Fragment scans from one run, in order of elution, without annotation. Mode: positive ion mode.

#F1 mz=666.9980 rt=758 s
peak_mz | 68.9371 | 230.9005 | 243.9439 | 246.8741 | 262.0739 | 262.2090 | 269.9257 | 288.9156 | 311.9402 | 318.7908 | 332.9903 | 336.7989 | 393.9702 | 462.7164 | 465.6671 | 477.9879 | 493.7628 | 514.5109 | 535.1477 | 539.9995 | 558.0160 | 582.0134 | 602.0052 | 602.0412 | 622.0251 | 622.1004 | 623.0308 | 624.0262
RelativeIntensity | 447 | 412 | 321 | 392 | 361 | 517 | 311 | 367 | 316 | 316 | 306 | 306 | 367 | 351 | 341 | 914 | 311 | 447 | 331 | 1436 | 602 | 497 | 602 | 728 | 10000 | 783 | 1576 | 873

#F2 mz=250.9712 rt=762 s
peak_mz | 97.9707 | 97.9924 | 112.9675 | 113.0584 | 113.9633 | 114.9835 | 115.8762 | 115.9586 | 116.9580 | 117.9573 | 119.8816 | 123.0516 | 127.9909 | 133.8724 | 133.9686 | 149.9296 | 152.9511 | 153.0218 | 156.9814 | 158.1066 | 178.9974 | 184.9257 | 187.9356 | 200.8740 | 210.9449 | 215.8960 | 226.9160 | 231.0364
RelativeIntensity | 729 | 699 | 571 | 699 | 2207 | 542 | 650 | 10000 | 1409 | 1310 | 621 | 670 | 601 | 621 | 3064 | 522 | 562 | 522 | 512 | 621 | 552 | 828 | 542 | 542 | 611 | 591 | 581 | 571

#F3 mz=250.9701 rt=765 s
peak_mz | 102.9533 | 113.9630 | 114.9579 | 115.9592 | 116.9636 | 117.9584 | 120.9023 | 133.9696 | 133.9975 | 143.9708 | 146.8809 | 151.8658 | 152.9210 | 152.9554 | 153.9624 | 156.9888 | 165.9548 | 167.9156 | 167.9350 | 167.9839 | 170.1498 | 174.9936 | 177.9404 | 184.9640 | 211.8639 | 218.9265 | 226.9235 | 240.8399
RelativeIntensity | 864 | 1083 | 646 | 10000 | 1158 | 541 | 560 | 1957 | 693 | 551 | 693 | 494 | 532 | 579 | 656 | 541 | 873 | 636 | 532 | 494 | 513 | 807 | 560 | 503 | 532 | 560 | 551 | 560

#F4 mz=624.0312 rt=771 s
peak_mz | 477.9869 | 540.0037 | 558.0137 | 622.0285
RelativeIntensity | 431 | 1209 | 390 | 10000

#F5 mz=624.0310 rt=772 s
peak_mz | 393.9689 | 477.9871 | 540.0046 | 558.0140 | 622.0286
RelativeIntensity | 356 | 477 | 1139 | 363 | 10000

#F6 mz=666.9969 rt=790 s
peak_mz | 191.0000 | 219.9189 | 255.0169 | 267.0270 | 269.1001 | 277.7906 | 303.8484 | 315.1820 | 331.9501 | 340.9301 | 355.1958 | 381.7678 | 395.9648 | 413.9661 | 458.7442 | 477.9911 | 499.8060 | 510.3083 | 540.0006 | 558.0165 | 584.9378 | 602.0201 | 602.0616 | 606.4290 | 622.0270 | 622.1599 | 622.4670 | 623.0316
RelativeIntensity | 357 | 414 | 326 | 357 | 345 | 326 | 351 | 357 | 401 | 320 | 476 | 326 | 326 | 746 | 326 | 514 | 407 | 382 | 652 | 702 | 345 | 1053 | 395 | 332 | 10000 | 332 | 388 | 2764

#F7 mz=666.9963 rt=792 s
peak_mz | 136.0591 | 285.0164 | 330.9622 | 341.8446 | 353.9597 | 384.1095 | 414.0007 | 418.3503 | 422.0475 | 427.3278 | 455.9820 | 458.9912 | 469.0452 | 477.9839 | 478.9812 | 506.8029 | 508.8410 | 517.9886 | 540.0057 | 559.0632 | 582.0111 | 602.0230 | 621.8969 | 622.0262 | 623.0295 | 623.1337 | 624.0381 | 653.9657
RelativeIntensity | 403 | 376 | 327 | 327 | 419 | 316 | 321 | 343 | 311 | 321 | 338 | 316 | 327 | 403 | 468 | 349 | 343 | 338 | 1971 | 349 | 349 | 1318 | 354 | 10000 | 1182 | 403 | 392 | 463

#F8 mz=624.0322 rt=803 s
peak_mz | 475.9916 | 477.9879 | 540.0046 | 558.0141 | 622.0286
RelativeIntensity | 336 | 522 | 1210 | 424 | 10000

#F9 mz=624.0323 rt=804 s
peak_mz | 393.9693 | 477.9883 | 540.0042 | 558.0142 | 622.0289
RelativeIntensity | 340 | 477 | 1218 | 440 | 10000

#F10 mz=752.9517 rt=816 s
peak_mz | 120.0793 | 129.1012 | 130.0622 | 132.0788 | 136.0739 | 140.0907 | 158.0650 | 159.0898 | 160.0950 | 185.0890 | 185.1653 | 186.1306 | 187.1078 | 199.0683 | 200.1464 | 202.0817 | 215.1364 | 216.1045 | 235.1054 | 245.0939 | 249.1581 | 257.1952 | 316.1278 | 509.1731 | 602.0134 | 622.2392 | 674.2821 | 729.9358
RelativeIntensity | 10000 | 6528 | 3311 | 2827 | 4736 | 2345 | 2299 | 7632 | 2460 | 2207 | 2023 | 2666 | 2551 | 2805 | 2023 | 1978 | 2529 | 2275 | 2759 | 2345 | 3770 | 2069 | 2644 | 2092 | 2345 | 2368 | 2184 | 5078

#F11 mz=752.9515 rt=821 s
peak_mz | 120.0799 | 129.0501 | 129.1033 | 130.0687 | 136.0731 | 157.0989 | 165.1009 | 167.0845 | 167.1171 | 171.1128 | 174.0904 | 176.0868 | 185.0904 | 201.1256 | 224.0648 | 226.1154 | 227.1027 | 258.1725 | 276.1732 | 312.1636 | 323.8625 | 348.2400 | 470.2471 | 539.9959 | 558.3354 | 602.0189 | 645.3532 | 664.3655
RelativeIntensity | 7461 | 2400 | 10000 | 1953 | 3013 | 1835 | 2118 | 1882 | 2047 | 2448 | 2423 | 1930 | 1906 | 2283 | 1812 | 2118 | 2825 | 2141 | 2164 | 2283 | 1976 | 1835 | 1930 | 2612 | 2047 | 2964 | 2847 | 1976

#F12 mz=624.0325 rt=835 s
peak_mz | 393.9692 | 477.9859 | 540.0046 | 558.0146 | 622.0290
RelativeIntensity | 335 | 474 | 1105 | 352 | 10000

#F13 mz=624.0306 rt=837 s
peak_mz | 393.9691 | 477.9873 | 540.0046 | 558.0154 | 622.0291
RelativeIntensity | 329 | 504 | 1174 | 512 | 10000

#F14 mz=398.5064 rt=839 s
peak_mz | 98.9610 | 113.9617 | 114.9609 | 115.9600 | 116.9700 | 133.9703 | 156.8023 | 157.9674 | 159.9702 | 175.0018 | 184.9854 | 206.9742 | 227.1076 | 229.9178 | 247.9364 | 248.9715 | 256.8871 | 268.9830 | 288.9295 | 289.9474 | 309.9583 | 317.7213 | 331.9474 | 332.9413 | 333.9564 | 351.9574 | 353.9595 | 393.9662
RelativeIntensity | 1462 | 1550 | 1243 | 10000 | 1462 | 4473 | 1038 | 1213 | 1053 | 1506 | 1287 | 1492 | 1184 | 1082 | 2339 | 1272 | 1053 | 1681 | 1418 | 1213 | 1096 | 1140 | 1272 | 1622 | 1184 | 1228 | 1199 | 2412

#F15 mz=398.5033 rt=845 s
peak_mz | 97.9926 | 115.9607 | 117.9612 | 118.9565 | 125.0932 | 133.9676 | 157.9687 | 159.9686 | 228.0013 | 243.9345 | 247.9306 | 269.9318 | 275.9192 | 289.9503 | 295.9785 | 309.9517 | 313.9512 | 328.0653 | 331.9495 | 334.9243 | 336.9909 | 353.9531 | 373.8096 | 373.9564 | 375.9569 | 393.9651 | 395.9691 | 396.9471
RelativeIntensity | 2205 | 7329 | 9287 | 2329 | 2267 | 10000 | 3757 | 2639 | 2361 | 2484 | 3975 | 2795 | 2267 | 3975 | 2515 | 3540 | 3665 | 2484 | 3604 | 2329 | 2267 | 4534 | 2299 | 2827 | 4565 | 2361 | 2299 | 2361

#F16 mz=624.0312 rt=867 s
peak_mz | 477.9876 | 540.0042 | 558.0151 | 622.0290
RelativeIntensity | 417 | 1058 | 323 | 10000

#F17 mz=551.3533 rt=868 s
peak_mz | 106.0399 | 132.0756 | 159.1107 | 170.0828 | 191.1022 | 205.1510 | 230.1193 | 240.9391 | 243.0635 | 275.1570 | 275.1965 | 282.8097 | 283.9139 | 301.1385 | 323.1799 | 343.1953 | 343.7958 | 375.0712 | 398.9853 | 402.6984 | 407.0941 | 442.7385 | 443.9104 | 453.4724 | 459.7418 | 469.7089 | 519.7826 | 551.3551
RelativeIntensity | 838 | 766 | 983 | 824 | 751 | 838 | 911 | 795 | 766 | 751 | 766 | 997 | 853 | 838 | 781 | 809 | 795 | 737 | 1011 | 766 | 751 | 809 | 737 | 939 | 737 | 983 | 954 | 10000

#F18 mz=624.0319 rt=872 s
peak_mz | 475.9927 | 477.9872 | 540.0037 | 558.0147 | 622.0286
RelativeIntensity | 323 | 510 | 1273 | 408 | 10000

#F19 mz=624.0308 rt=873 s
peak_mz | 475.9921 | 477.9872 | 540.0046 | 558.0150 | 622.0286
RelativeIntensity | 325 | 555 | 1167 | 422 | 10000

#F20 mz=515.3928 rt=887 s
peak_mz | 105.0660 | 109.1016 | 162.9047 | 180.9822 | 187.1686 | 194.0013 | 197.0169 | 203.0386 | 212.1456 | 217.8875 | 230.9588 | 239.2357 | 257.2448 | 259.2540 | 292.9684 | 320.9760 | 334.8078 | 380.2444 | 391.0610 | 411.7969 | 417.7072 | 426.1099 | 453.7951 | 483.5356 | 484.3927 | 488.4114 | 496.2104 | 515.3907
RelativeIntensity | 543 | 605 | 553 | 866 | 459 | 449 | 439 | 584 | 511 | 679 | 501 | 491 | 1284 | 470 | 751 | 491 | 459 | 511 | 710 | 647 | 689 | 522 | 751 | 605 | 501 | 501 | 449 | 10000

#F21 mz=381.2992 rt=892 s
peak_mz | 111.0983 | 114.0955 | 114.1232 | 121.1025 | 149.1388 | 153.1365 | 153.1562 | 165.0845 | 165.1585 | 167.1468 | 170.9979 | 181.1812 | 189.1657 | 200.0514 | 200.9944 | 202.1006 | 212.0340 | 212.2077 | 212.2395 | 213.0436 | 214.2533 | 215.1744 | 219.2142 | 233.0341 | 317.1681 | 321.3158 | 338.3413 | 343.1761
RelativeIntensity | 3635 | 3960 | 4155 | 3572 | 5063 | 3896 | 4480 | 3635 | 3635 | 4417 | 3831 | 4026 | 3572 | 3442 | 3572 | 3831 | 3506 | 4675 | 4026 | 6885 | 7466 | 4741 | 3506 | 3635 | 4675 | 5132 | 10000 | 4480

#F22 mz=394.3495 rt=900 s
peak_mz | 100.9555 | 115.9677 | 116.9867 | 125.9855 | 134.0972 | 135.1010 | 145.0170 | 148.0874 | 150.0314 | 158.9973 | 168.0429 | 191.0025 | 197.0579 | 263.0824 | 264.2664 | 303.8594 | 313.1755 | 322.2555 | 323.2608 | 329.2402 | 341.7940 | 349.1797 | 349.2409 | 350.1870 | 351.8406 | 377.2885 | 392.3453 | 394.3500
RelativeIntensity | 162 | 175 | 226 | 189 | 1846 | 422 | 170 | 141 | 223 | 154 | 170 | 175 | 143 | 154 | 311 | 159 | 255 | 364 | 284 | 173 | 157 | 157 | 263 | 149 | 175 | 146 | 181 | 10000

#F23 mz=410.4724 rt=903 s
peak_mz | 57.0340 | 116.9840 | 119.0874 | 137.1337 | 147.1256 | 153.1215 | 167.0078 | 169.9673 | 181.0204 | 184.0759 | 184.8921 | 185.0165 | 188.0271 | 189.0178 | 212.2363 | 214.2531 | 227.1483 | 230.1480 | 243.2883 | 265.0742 | 269.1741 | 270.3168 | 290.0105 | 314.3630 | 369.3482 | 393.3145 | 399.9017 | 410.4742
RelativeIntensity | 919 | 972 | 1290 | 1025 | 1042 | 1131 | 972 | 1131 | 1042 | 1237 | 2191 | 1007 | 1113 | 1290 | 1255 | 1678 | 1131 | 1042 | 1183 | 1149 | 989 | 1007 | 1290 | 1131 | 919 | 1113 | 1025 | 10000

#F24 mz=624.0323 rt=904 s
peak_mz | 475.9924 | 477.9882 | 540.0062 | 558.0140 | 622.0297
RelativeIntensity | 323 | 581 | 1248 | 382 | 10000

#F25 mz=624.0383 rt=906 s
peak_mz | 393.9735 | 455.9908 | 477.9925 | 540.0108 | 558.0209 | 622.0352
RelativeIntensity | 451 | 352 | 789 | 1381 | 462 | 10000

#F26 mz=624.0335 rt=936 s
peak_mz | 393.9696 | 475.9916 | 477.9883 | 540.0043 | 558.0153 | 622.0291
RelativeIntensity | 365 | 336 | 596 | 1458 | 424 | 10000

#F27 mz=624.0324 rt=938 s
peak_mz | 393.9695 | 475.9919 | 477.9875 | 540.0049 | 558.0148 | 622.0284
RelativeIntensity | 305 | 347 | 520 | 1113 | 409 | 10000

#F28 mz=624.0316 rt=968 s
peak_mz | 393.9691 | 477.9872 | 540.0044 | 558.0146 | 622.0292
RelativeIntensity | 311 | 482 | 1224 | 483 | 10000

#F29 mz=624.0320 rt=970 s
peak_mz | 393.9689 | 477.9879 | 540.0043 | 558.0147 | 622.0290
RelativeIntensity | 313 | 468 | 1205 | 385 | 10000

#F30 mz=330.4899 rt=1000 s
peak_mz | 156.8659 | 162.8767 | 167.0192 | 172.8617 | 173.8595 | 185.9976 | 190.8706 | 191.8730 | 199.8682 | 200.8704 | 202.8684 | 203.8683 | 208.8813 | 209.8880 | 210.9506 | 218.8647 | 219.9099 | 226.8935 | 227.8899 | 228.8709 | 236.8766 | 244.8872 | 246.8622 | 247.8606 | 254.8881 | 264.8712 | 282.8827 | 327.8198
RelativeIntensity | 1793 | 1214 | 966 | 5957 | 1241 | 1062 | 10000 | 1986 | 1283 | 1835 | 3228 | 1351 | 6704 | 1517 | 1172 | 4346 | 1338 | 6167 | 1186 | 2069 | 1945 | 1117 | 2455 | 1158 | 3572 | 2979 | 2690 | 952

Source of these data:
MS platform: maXis
Method: aqueous extract, maXis
Run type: blank
Project: Human dataset
Keywords: Human, Gastrointestinal tract
